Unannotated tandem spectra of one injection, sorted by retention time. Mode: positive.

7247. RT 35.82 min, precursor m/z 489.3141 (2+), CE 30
(81.1738 | 12), (87.0447 | 12), (89.0607 | 100), (91.5893 | 16), (91.5943 | 25)
(102.0684 | 13), (117.1263 | 11), (120.6453 | 10), (122.9251 | 23), (133.0866 | 71)
(177.1124 | 19), (207.4666 | 13), (223.1590 | 12), (237.0667 | 11), (291.9677 | 11)
(315.5194 | 11), (340.7986 | 20), (534.8729 | 13), (645.6358 | 15)

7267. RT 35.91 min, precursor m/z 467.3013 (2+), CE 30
(80.0543 | 9), (87.0448 | 23), (89.0604 | 100), (91.2662 | 8), (91.5895 | 20)
(91.5957 | 28), (102.0681 | 13), (112.8963 | 10), (124.8934 | 10), (133.0865 | 62)
(177.1122 | 25), (835.2126 | 11)

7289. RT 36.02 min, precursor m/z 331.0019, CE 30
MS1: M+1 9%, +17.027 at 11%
(81.8727 | 3), (97.9446 | 4), (98.9848 | 100), (149.0229 | 4), (159.0416 | 6)
(176.9881 | 6), (223.0655 | 7), (225.0436 | 4)

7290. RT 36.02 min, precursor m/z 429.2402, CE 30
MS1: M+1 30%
(66.9359 | 64), (122.9248 | 100), (143.1644 | 90), (185.0415 | 82), (250.8933 | 87)
(264.1956 | 81), (330.2422 | 82), (341.8126 | 77), (399.6766 | 88)

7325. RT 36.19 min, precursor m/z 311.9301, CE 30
(91.0549 | 100), (106.9515 | 67), (114.8931 | 66), (149.0231 | 80)

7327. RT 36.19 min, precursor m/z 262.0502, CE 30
(310.9518 | 49), (318.0326 | 47), (341.7515 | 51), (457.1754 | 69), (747.5529 | 67)
(893.6592 | 64), (942.8359 | 75), (1263.3081 | 75), (1293.7869 | 68), (1471.0968 | 70)
(2747.6511 | 99), (3127.9031 | 100)

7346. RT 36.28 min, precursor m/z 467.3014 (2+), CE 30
(80.0550 | 14), (87.0449 | 12), (89.0605 | 100), (91.5926 | 20), (94.0321 | 7)
(102.0684 | 16), (124.0813 | 12), (124.5831 | 7), (133.0865 | 83), (177.1123 | 25)
(182.4371 | 9), (211.7631 | 8), (239.3472 | 8), (357.4296 | 8), (534.1032 | 10)
(927.8423 | 11)

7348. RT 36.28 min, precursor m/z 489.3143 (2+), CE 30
(73.0292 | 10), (80.0551 | 11), (87.0446 | 15), (89.0606 | 100), (91.5895 | 22)
(91.5954 | 23), (101.4095 | 10), (102.0683 | 15), (122.9249 | 23), (133.0860 | 76)
(177.1126 | 31), (203.7929 | 10), (244.9046 | 12), (245.4699 | 10), (599.8418 | 12)

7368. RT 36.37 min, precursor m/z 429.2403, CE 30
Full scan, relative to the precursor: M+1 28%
(68.9999 | 48), (122.9246 | 100), (124.9234 | 70), (139.9159 | 68), (141.1283 | 58)
(312.3448 | 57), (319.1256 | 67), (347.8233 | 75)

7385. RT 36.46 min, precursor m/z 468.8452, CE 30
(89.0602 | 100), (112.8967 | 53), (117.9495 | 38), (133.0863 | 65), (381.4052 | 48)

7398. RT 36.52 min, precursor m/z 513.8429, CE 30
(67.9563 | 65), (76.0467 | 61), (77.9014 | 77), (110.9733 | 74), (132.8493 | 72)
(145.1758 | 74), (420.1062 | 89), (492.4752 | 100)

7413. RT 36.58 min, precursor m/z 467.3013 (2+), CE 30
(76.0207 | 8), (80.0551 | 12), (84.4343 | 7), (87.0447 | 11), (89.0606 | 100)
(91.5943 | 50), (97.6070 | 8), (102.0687 | 8), (104.7100 | 8), (108.2150 | 9)
(113.7790 | 8), (115.9491 | 9), (123.0231 | 10), (133.0865 | 100), (177.1126 | 26)
(213.8600 | 9), (304.9657 | 10), (336.7545 | 9), (354.9748 | 9), (385.7988 | 15)
(410.8090 | 9), (844.7469 | 11)

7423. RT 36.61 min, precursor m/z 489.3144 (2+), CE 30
(73.3880 | 9), (79.9439 | 10), (87.0445 | 13), (89.0605 | 100), (91.5917 | 43)
(100.0428 | 12), (102.0676 | 14), (117.0668 | 10), (122.9253 | 16), (133.0864 | 67)
(134.0886 | 11), (175.0970 | 10), (177.1122 | 17), (191.5252 | 13), (226.7607 | 10)
(306.1108 | 11), (340.7999 | 30), (464.1410 | 13), (698.0557 | 13)

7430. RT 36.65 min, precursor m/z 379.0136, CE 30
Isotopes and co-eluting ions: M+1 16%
(89.0605 | 95), (106.9511 | 73), (112.8956 | 35), (133.0856 | 49), (251.0478 | 100)

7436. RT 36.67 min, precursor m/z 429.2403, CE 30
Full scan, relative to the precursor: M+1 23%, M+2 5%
(78.0467 | 62), (122.9251 | 99), (124.9229 | 90), (139.9142 | 100), (164.9637 | 81)
(401.6751 | 90)

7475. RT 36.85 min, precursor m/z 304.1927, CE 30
(69.0707 | 29), (71.0499 | 2), (111.1174 | 100), (112.1207 | 8), (199.1696 | 7)

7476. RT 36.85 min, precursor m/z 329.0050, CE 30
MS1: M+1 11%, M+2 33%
(98.9848 | 100), (116.9956 | 3), (124.9232 | 4), (159.0423 | 6), (174.9927 | 10)
(176.9899 | 4)

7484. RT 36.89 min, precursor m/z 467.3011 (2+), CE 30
(68.7317 | 7), (72.7494 | 9), (73.0290 | 13), (80.0553 | 15), (87.2347 | 9)
(89.0606 | 100), (91.5946 | 32), (97.4552 | 7), (98.7081 | 8), (100.0065 | 8)
(102.0682 | 24), (113.2756 | 8), (115.2727 | 9), (124.0808 | 13), (133.0863 | 85)
(149.1174 | 12), (151.4011 | 8), (177.1127 | 19), (307.9803 | 10), (404.7881 | 10)

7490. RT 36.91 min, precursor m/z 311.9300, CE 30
(51.0763 | 33), (54.9130 | 34), (59.8989 | 38), (77.1035 | 49), (91.0548 | 95)
(106.9513 | 78), (149.0236 | 88), (160.9014 | 56), (251.0474 | 100)

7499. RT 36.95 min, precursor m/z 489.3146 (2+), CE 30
(72.6730 | 11), (85.2525 | 10), (86.7192 | 10), (87.0449 | 16), (89.0603 | 100)
(90.0636 | 12), (91.5894 | 19), (91.5953 | 24), (92.1791 | 12), (102.0682 | 12)
(103.4901 | 11), (104.8541 | 11), (115.4729 | 12), (122.9248 | 16), (133.0863 | 65)
(142.7786 | 13), (145.9423 | 10), (155.0995 | 14), (177.1121 | 38), (179.9853 | 12)
(350.9013 | 11), (359.7144 | 11), (409.6194 | 12), (519.5510 | 15), (575.1644 | 12)

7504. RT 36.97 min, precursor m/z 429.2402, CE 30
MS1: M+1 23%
(170.2122 | 60), (227.9060 | 57), (314.9625 | 71), (327.0801 | 100), (411.3094 | 66)
(413.8824 | 64)

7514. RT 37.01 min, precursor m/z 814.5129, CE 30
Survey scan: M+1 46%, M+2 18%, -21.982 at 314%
(140.9117 | 8), (183.9532 | 10), (201.9641 | 12), (675.1745 | 10), (792.3704 | 10)
(814.5143 | 100)

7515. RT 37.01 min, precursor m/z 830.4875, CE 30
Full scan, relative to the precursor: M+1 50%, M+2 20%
(151.9747 | 14), (273.7861 | 13), (309.3772 | 15), (557.5277 | 17), (589.8892 | 15)
(830.4879 | 100)

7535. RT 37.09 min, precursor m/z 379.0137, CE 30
(85.9501 | 49), (89.0605 | 74), (106.9514 | 65), (112.8970 | 53), (122.9246 | 62)
(133.0860 | 100), (188.9751 | 50), (188.9955 | 50), (251.0473 | 89), (294.9142 | 52)

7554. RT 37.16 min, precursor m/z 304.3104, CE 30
(69.0707 | 27), (71.0499 | 2), (111.1174 | 100), (112.1207 | 8), (199.1696 | 7)

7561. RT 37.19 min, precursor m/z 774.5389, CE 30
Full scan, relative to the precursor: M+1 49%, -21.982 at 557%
(56.9453 | 6), (65.0271 | 6), (124.9377 | 23), (167.9799 | 52), (185.9904 | 32)
(325.2126 | 10), (494.6953 | 8), (731.4914 | 14), (774.5374 | 100)

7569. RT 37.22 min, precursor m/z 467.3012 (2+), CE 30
(65.0717 | 4), (73.0294 | 6), (73.0654 | 4), (74.5250 | 5), (77.4531 | 4)
(80.0553 | 10), (87.0453 | 8), (89.0606 | 100), (91.5902 | 6), (91.5949 | 6)
(102.0683 | 10), (124.0811 | 11), (133.0864 | 66), (134.0897 | 9), (146.0940 | 8)
(149.1176 | 5), (177.1129 | 22), (221.1389 | 8), (394.8932 | 6), (553.7113 | 5)
(786.5192 | 5)

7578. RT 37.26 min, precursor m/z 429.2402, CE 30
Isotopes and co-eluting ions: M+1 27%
(124.9227 | 100), (151.0851 | 80), (288.1400 | 95), (304.3105 | 87)

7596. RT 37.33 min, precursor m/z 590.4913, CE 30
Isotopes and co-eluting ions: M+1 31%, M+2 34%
(57.0708 | 36), (69.0705 | 54), (71.0863 | 31), (81.0706 | 51), (83.0862 | 56)
(95.0857 | 48), (97.1015 | 100), (109.1018 | 35), (123.1169 | 36), (123.9200 | 30)
(161.1330 | 50), (163.1490 | 40), (179.1440 | 42), (245.2263 | 74), (346.0275 | 32)

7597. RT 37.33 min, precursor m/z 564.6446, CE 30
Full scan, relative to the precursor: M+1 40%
(89.0599 | 5), (122.9249 | 7), (202.7977 | 4), (259.9385 | 4), (323.6961 | 4)
(455.2474 | 5), (540.2391 | 4), (564.6443 | 100)

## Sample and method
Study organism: Reticulitermes speratus
MS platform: Q Exactive
Sample: isolate: KF_MT548; tissue: King food; organism: Reticulitermes speratus
Accession: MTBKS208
